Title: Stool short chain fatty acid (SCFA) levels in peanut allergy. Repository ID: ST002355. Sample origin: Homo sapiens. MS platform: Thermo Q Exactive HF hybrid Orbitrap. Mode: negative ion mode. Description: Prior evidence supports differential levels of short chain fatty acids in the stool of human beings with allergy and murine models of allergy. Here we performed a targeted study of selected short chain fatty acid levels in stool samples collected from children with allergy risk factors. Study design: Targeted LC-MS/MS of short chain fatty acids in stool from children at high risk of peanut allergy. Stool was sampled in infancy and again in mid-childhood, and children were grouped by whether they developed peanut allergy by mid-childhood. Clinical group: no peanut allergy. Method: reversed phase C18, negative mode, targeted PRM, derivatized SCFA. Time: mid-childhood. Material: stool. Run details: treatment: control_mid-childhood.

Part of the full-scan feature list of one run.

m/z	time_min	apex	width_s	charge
168.8351	5.34	8.7e3	16	-
369.8603	5.34	7.7e3	15	-
237.9553	5.34	6.7e3	11	-
172.8291	5.34	6.5e3	6	-
174.9962	5.34	1.9e4	10	-
201.0758	5.34	1.3e4	85	-
284.9155	5.34	7.5e3	8	-
405.8758	5.34	6.3e3	4	-
282.8793	5.35	7.5e3	6	-
430.9275	5.35	6.4e3	5	-
208.9160	5.35	6.1e3	7	-
314.8730	5.35	7.2e3	3	-
246.9228	5.35	7.0e3	30	-
178.8776	5.35	6.6e3	5	-
207.0502	5.35	6.4e3	2	-
288.9528	5.35	1.2e4	79	-
388.8732	5.35	9.0e3	66	-
350.9231	5.35	7.3e3	10	-
336.9076	5.35	6.7e3	3	-
301.9051	5.35	6.1e3	5	-
239.8958	5.36	6.8e3	2	-
258.8914	5.36	6.1e3	2	-
215.0665	5.36	5.8e3	4	-
368.9187	5.37	8.0e3	12	-
216.8884	5.37	7.6e3	13	-
464.8683	5.37	7.1e3	19	-
268.1126	5.37	6.6e3	1	-
295.0250	5.37	6.2e3	4	-
265.9099	5.37	8.4e3	9	-
319.8885	5.37	8.1e3	15	-
390.8913	5.37	6.3e3	2	-
168.9476	5.38	7.9e3	8	-
265.0937	5.38	7.5e3	2	-
452.8712	5.38	6.9e3	11	-
173.0444	5.38	5.9e3	3	-
312.8750	5.39	7.5e3	15	-
191.9300	5.39	7.4e3	7	-
233.9174	5.39	6.0e3	6	-
242.8867	5.39	5.7e3	3	-
433.8359	5.39	7.5e3	4	-
164.0453	5.39	7.4e3	3	-
367.9058	5.39	7.1e3	10	-
200.9971	5.39	5.9e3	3	-
186.9112	5.39	7.6e3	10	-
199.0014	5.39	7.3e3	18	-
306.8768	5.39	7.3e3	8	-
282.9530	5.39	7.1e3	8	-
216.9086	5.39	7.0e3	6	-
342.8242	5.39	6.1e3	4	-
290.0527	5.40	1.1e4	2	-
257.0484	5.40	5.9e3	3	-
168.9474	5.40	8.6e3	3	-
366.8742	5.41	6.7e3	6	-
191.9304	5.41	6.5e3	7	-
152.8824	5.41	6.7e3	4	-
198.8844	5.41	6.7e3	4	-
235.8597	5.42	7.8e3	4	-
179.0339	5.42	6.7e3	5	-
254.9051	5.43	9.3e3	32	-
417.9244	5.43	7.4e3	4	-
320.8904	5.43	6.9e3	7	-
166.9600	5.43	5.8e3	2	-
321.9419	5.43	5.8e3	2	-
222.9187	5.43	8.4e3	14	-
218.8732	5.43	6.4e3	4	-
273.9229	5.43	6.3e3	6	-
387.8755	5.43	6.0e3	6	-
199.0966	5.43	5.9e3	2	-
239.8958	5.44	8.1e3	3	-
164.0454	5.44	7.5e3	2	-
355.8547	5.44	6.1e3	3	-
332.9156	5.44	6.7e3	4	-
250.9150	5.44	6.1e3	4	-
187.9103	5.45	6.0e3	1	-
217.0709	5.45	5.8e3	3	-
180.9284	5.45	1.0e4	14	-
299.8502	5.45	7.5e3	5	-
460.8565	5.45	6.5e3	5	-
239.1222	5.45	6.4e3	4	-
289.8897	5.45	5.9e3	5	-
385.9384	5.46	6.7e3	4	-
261.8504	5.46	6.5e3	5	-
216.8884	5.46	7.8e3	5	-
196.8935	5.46	7.3e3	5	-
163.9401	5.47	8.2e3	8	-
215.0665	5.47	6.3e3	6	-
187.9408	5.47	7.5e3	6	-
225.0630	5.47	7.0e3	1	-
209.0116	5.47	6.7e3	7	-
168.9474	5.47	6.6e3	2	-
360.0421	5.47	6.2e3	2	-
320.9577	5.48	1.5e4	3	-
213.0760	5.48	6.8e3	2	-
262.0409	5.48	1.3e4	3	-
225.0631	5.48	7.2e3	3	-
357.1048	5.49	1.7e4	3	-
322.9555	5.49	9.0e3	2	-
375.8431	5.49	7.5e3	12	-
219.8446	5.49	7.4e3	10	-
291.8740	5.49	6.5e3	2	-
184.8886	5.49	5.9e3	5	-
161.0444	5.49	5.7e3	5	-
362.0964	5.49	1.8e4	3	-
352.8726	5.49	7.6e3	12	-
373.9044	5.49	7.0e3	3	-
469.9123	5.49	6.7e3	15	-
338.0602	5.49	6.6e3	2	-
166.9600	5.49	5.8e3	3	-
330.0856	5.50	1.0e4	3	-
164.0453	5.50	7.9e3	12	-
355.8543	5.50	7.6e3	3	-
183.9135	5.50	8.9e3	20	-
272.8798	5.50	6.9e3	12	-
259.9088	5.50	6.8e3	5	-
251.9013	5.50	6.4e3	7	-
284.9154	5.50	6.3e3	6	-
243.0867	5.51	9.9e3	35	-
196.8840	5.51	6.9e3	10	-
199.0965	5.51	6.4e3	6	-
150.9455	5.51	1.5e4	96	-
288.9141	5.51	8.7e3	17	-
159.9806	5.51	8.0e3	30	-
214.1440	5.51	7.7e3	10	-
308.9113	5.51	7.6e3	7	-
239.8958	5.51	7.2e3	6	-
273.9229	5.51	6.2e3	2	-
203.8434	5.51	5.8e3	2	-
304.9058	5.52	1.6e4	8	-
178.8143	5.52	1.4e4	19	-
237.8969	5.52	1.0e4	45	-
277.9393	5.52	8.2e3	6	-
198.9217	5.52	7.5e3	18	-
233.9174	5.52	7.4e3	10	-
366.9299	5.52	6.6e3	2	-
278.0178	5.52	8.8e3	6	-
279.9372	5.52	6.7e3	4	-
259.8156	5.52	6.4e3	3	-
350.9230	5.53	8.1e3	5	-
163.9401	5.53	8.0e3	6	-
301.9051	5.53	7.0e3	2	-
173.9359	5.53	6.9e3	2	-
244.0398	5.53	1.4e4	9	-
314.9346	5.53	1.2e4	9	-
301.0746	5.53	7.3e3	19	-
333.9146	5.54	7.1e3	18	-
173.0444	5.54	6.8e3	4	-
178.0247	5.54	9.4e3	7	-
216.9086	5.54	8.1e3	4	-
433.8359	5.54	6.4e3	3	-
169.8325	5.55	7.4e3	9	-
390.8737	5.55	7.9e3	3	-
250.9150	5.55	7.0e3	8	-
390.8913	5.55	6.6e3	4	-
469.9123	5.55	6.0e3	3	-
199.0014	5.55	5.7e3	6	-
181.0373	5.56	2.1e4	8	-
352.9114	5.56	8.5e3	4	-
392.9509	5.56	7.0e3	7	-
488.8279	5.56	6.9e3	4	-
183.9134	5.56	6.8e3	7	-
294.0339	5.56	1.3e4	8	-
189.0758	5.56	9.3e3	25	-
201.9051	5.56	7.5e3	11	-
278.9293	5.56	2.2e4	8	-
306.9027	5.56	1.1e4	8	-
323.8998	5.56	7.3e3	2	-
187.9103	5.56	7.1e3	10	-
168.8351	5.56	5.7e3	4	-
385.8792	5.57	1.0e4	9	-
168.9473	5.57	7.6e3	4	-
213.0372	5.57	7.0e3	1	-
166.0133	5.57	6.5e3	3	-
192.9700	5.57	6.4e3	5	-
259.8157	5.57	6.3e3	7	-
424.9110	5.57	6.0e3	3	-
238.0826	5.57	1.1e4	4	-
387.8755	5.57	7.3e3	8	-
158.8917	5.57	6.5e3	5	-
174.9134	5.58	1.7e4	13	-
176.8995	5.58	8.7e3	6	-
235.8606	5.58	8.5e3	17	-
266.9940	5.58	7.9e3	8	-
184.8886	5.58	7.4e3	5	-
291.8740	5.58	7.2e3	6	-
306.8769	5.58	7.2e3	8	-
216.8884	5.58	6.2e3	4	-
242.8868	5.58	6.1e3	5	-
195.0628	5.58	7.7e3	8	-
196.8841	5.58	6.7e3	2	-
366.9301	5.58	6.4e3	4	-
452.8711	5.58	5.8e3	2	-
234.1574	5.59	7.9e3	6	-
261.8504	5.59	6.1e3	3	-
252.0620	5.59	1.5e4	4	-
450.1878	5.59	7.6e3	2	-
168.9472	5.60	8.5e3	2	-
324.9419	5.60	8.1e3	20	-
366.8744	5.61	8.5e3	4	-
241.1075	5.61	6.2e3	2	-
291.8646	5.61	5.8e3	6	-
277.0688	5.61	2.4e4	3	-
239.1222	5.61	6.8e3	6	-
203.8434	5.62	7.0e3	6	-
213.8723	5.62	7.0e3	2	-
391.8962	5.62	9.1e3	32	-
196.8936	5.62	5.9e3	4	-
296.1246	5.63	8.4e3	2	-
203.0916	5.63	6.2e3	4	-
317.9214	5.63	6.2e3	3	-
217.0709	5.63	6.1e3	2	-
285.0974	5.64	6.3e3	2	-
322.8925	5.64	6.2e3	5	-
369.8604	5.64	5.9e3	4	-
212.8860	5.64	8.0e3	4	-
320.8904	5.64	6.2e3	1	-
162.9071	5.64	6.2e3	3	-
273.1339	5.64	6.1e3	2	-
306.8581	5.65	6.7e3	15	-
216.9086	5.65	6.4e3	6	-
308.1247	5.65	6.0e3	2	-
271.0641	5.65	2.0e4	17	-
432.8646	5.66	6.7e3	2	-
488.8281	5.66	6.0e3	2	-
174.9134	5.67	1.8e4	2	-
272.8799	5.67	5.8e3	3	-
180.9288	5.68	1.1e4	4	-
265.9100	5.68	1.0e4	11	-
209.9181	5.68	8.5e3	2	-
259.1182	5.68	6.7e3	2	-
387.8754	5.68	6.3e3	3	-
373.9045	5.69	7.5e3	7	-
384.8839	5.69	1.8e4	9	-
217.1073	5.69	1.3e4	21	-
369.9051	5.69	1.0e4	9	-
297.9612	5.69	9.1e3	4	-
460.8566	5.69	8.4e3	4	-
273.1338	5.69	7.5e3	2	-
209.0116	5.69	7.4e3	9	-
287.9052	5.70	8.8e3	9	-
384.8618	5.70	8.4e3	15	-
257.0485	5.70	7.9e3	2	-
244.9848	5.70	7.5e3	3	-
290.8729	5.70	2.2e4	97	-
174.9958	5.70	1.9e4	19	-
463.8952	5.70	1.3e4	9	-
342.9469	5.70	1.2e4	78	-
168.9474	5.70	9.4e3	2	-
452.8712	5.70	9.2e3	7	-
222.9184	5.70	8.9e3	2	-
345.9011	5.70	8.4e3	12	-
350.9232	5.70	7.4e3	9	-
356.9234	5.71	1.3e4	6	-
168.9190	5.71	1.3e4	15	-
176.8161	5.71	1.1e4	59	-
191.9301	5.71	9.3e3	8	-
324.9418	5.71	8.5e3	3	-
239.9344	5.71	1.3e4	3	-
401.1701	5.71	1.3e4	2	-
308.9113	5.71	9.2e3	6	-
187.8877	5.71	7.8e3	5	-
462.8782	5.71	7.8e3	30	-
284.9241	5.72	1.6e4	34	-
262.0752	5.72	1.9e4	6	-
211.0967	5.72	1.7e4	24	-
174.9144	5.72	1.6e4	3	-
169.0495	5.72	1.3e4	6	-
469.9122	5.72	8.3e3	7	-
316.8963	5.73	2.2e4	34	-
180.9290	5.73	1.5e4	9	-
288.9718	5.73	1.5e4	7	-
269.0485	5.73	1.3e4	6	-
168.9472	5.73	9.2e3	1	-
399.9563	5.73	2.3e4	5	-
236.0460	5.73	2.2e4	6	-
297.1524	5.73	1.6e4	4	-
180.9113	5.73	1.6e4	9	-
154.9452	5.73	1.5e4	11	-
297.0001	5.73	1.4e4	5	-
384.8743	5.73	1.3e4	5	-
437.8481	5.73	1.0e4	1	-
316.8867	5.73	2.2e4	20	-
294.9737	5.73	2.0e4	5	-
366.9880	5.73	1.7e4	2	-
390.9008	5.73	1.3e4	9	-
477.9725	5.74	2.5e4	5	-
328.9502	5.74	2.2e4	5	-
153.0625	5.74	2.1e4	6	-
329.1540	5.74	2.0e4	5	-
216.9275	5.74	1.7e4	5	-
150.0183	5.74	1.5e4	4	-
273.0976	5.74	1.3e4	39	-
390.8914	5.74	1.3e4	2	-
215.0916	5.74	2.1e4	47	-
228.9622	5.74	2.0e4	17	-
197.8111	5.74	1.4e4	6	-
273.0917	5.74	1.3e4	2	-
400.9087	5.74	9.3e3	13	-
285.0915	5.75	1.9e4	5	-
207.0112	5.75	1.8e4	18	-
294.8844	5.75	1.7e4	69	-
379.9213	5.75	1.4e4	8	-
181.0153	5.75	1.4e4	16	-
364.8771	5.75	1.3e4	6	-
222.8851	5.75	2.4e4	94	-
333.0504	5.75	2.0e4	6	-
389.1210	5.75	1.9e4	5	-
160.9141	5.75	1.8e4	2	-
154.9949	5.75	1.6e4	4	-
407.9899	5.75	1.4e4	5	-
186.1125	5.75	1.2e4	1	-
322.9037	5.76	2.3e4	16	-
324.1196	5.76	2.2e4	4	-
396.1619	5.76	2.2e4	4	-
429.1196	5.76	1.8e4	5	-
234.0425	5.76	1.8e4	5	-
300.9959	5.76	1.7e4	6	-
425.0977	5.76	1.6e4	6	-
278.9994	5.76	1.6e4	7	-
277.0015	5.76	1.4e4	9	-
292.9862	5.76	1.4e4	17	-
288.9528	5.76	1.4e4	49	-
159.1014	5.76	1.2e4	7	-
345.9010	5.76	1.1e4	6	-
224.6819	5.76	1.1e4	3	-
168.9472	5.76	9.5e3	4	-
395.9078	5.76	2.6e4	139	-
292.0240	5.76	2.1e4	4	-
244.9471	5.76	1.8e4	17	-
210.9362	5.76	1.8e4	27	-
217.1072	5.76	1.6e4	7	-
272.8983	5.76	1.6e4	2	-
296.9715	5.76	1.6e4	6	-
172.0685	5.76	1.5e4	10	-
178.0579	5.76	1.4e4	3	-
333.9144	5.76	1.2e4	7	-
159.9639	5.76	1.1e4	6	-
167.0337	5.76	1.1e4	2	-
377.8663	5.76	9.8e3	2	-
186.9383	5.77	1.5e4	15	-
185.0420	5.77	1.3e4	36	-
296.0556	5.77	1.2e4	5	-
327.9732	5.77	1.2e4	9	-
315.8630	5.77	1.2e4	2	-
312.8844	5.77	1.1e4	18	-
320.0647	5.77	2.5e4	3	-
231.0301	5.77	2.4e4	5	-
174.9136	5.77	2.0e4	8	-
150.9815	5.77	1.9e4	70	-
321.9031	5.77	1.7e4	3	-
333.9661	5.77	1.7e4	7	-
204.9013	5.77	1.7e4	18	-
282.9359	5.77	1.5e4	20	-
261.0681	5.77	1.5e4	7	-
196.3426	5.77	1.5e4	6	-
352.8725	5.77	1.1e4	5	-
288.9359	5.78	2.5e4	61	-
376.9031	5.78	1.7e4	5	-
295.9816	5.78	1.5e4	6	-
162.0183	5.78	1.4e4	4	-
301.0744	5.78	1.3e4	3	-
159.9806	5.78	1.0e4	26	-
385.9382	5.78	9.7e3	2	-
447.0514	5.78	8.9e3	3	-
452.8710	5.78	8.8e3	2	-
332.9214	5.79	2.1e4	7	-
291.8831	5.79	2.1e4	5	-
216.8978	5.79	1.9e4	16	-
320.9030	5.79	1.5e4	53	-
200.1649	5.79	1.5e4	2	-
320.9182	5.79	1.5e4	5	-
420.8405	5.79	1.4e4	34	-
275.9055	5.79	1.3e4	35	-
176.8995	5.79	1.1e4	8	-
227.0529	5.79	1.1e4	30	-
247.8894	5.79	8.4e3	2	-
265.9271	5.79	1.3e4	26	-
214.1441	5.79	9.1e3	2	-
214.9695	5.79	8.5e3	2	-
164.0453	5.79	7.4e3	3	-
231.0867	5.79	6.7e3	2	-
318.9213	5.80	2.3e4	6	-
365.8882	5.80	1.8e4	4	-
185.0055	5.80	1.4e4	9	-
203.3268	5.80	1.4e4	4	-
411.8929	5.80	1.0e4	66	-
239.1222	5.80	9.4e3	2	-
462.8783	5.80	8.5e3	35	-
220.0607	5.80	1.9e4	2	-
175.9675	5.80	1.6e4	15	-
355.8567	5.80	1.0e4	1	-
218.9694	5.80	9.3e3	65	-
242.8743	5.80	7.5e3	4	-
235.8606	5.81	7.3e3	5	-
204.8918	5.81	8.5e3	36	-
289.8896	5.81	7.2e3	8	-
213.0371	5.81	6.5e3	8	-
261.0352	5.81	6.5e3	6	-
323.8997	5.81	6.4e3	3	-
306.8581	5.81	6.0e3	8	-
154.9892	5.82	1.3e4	46	-
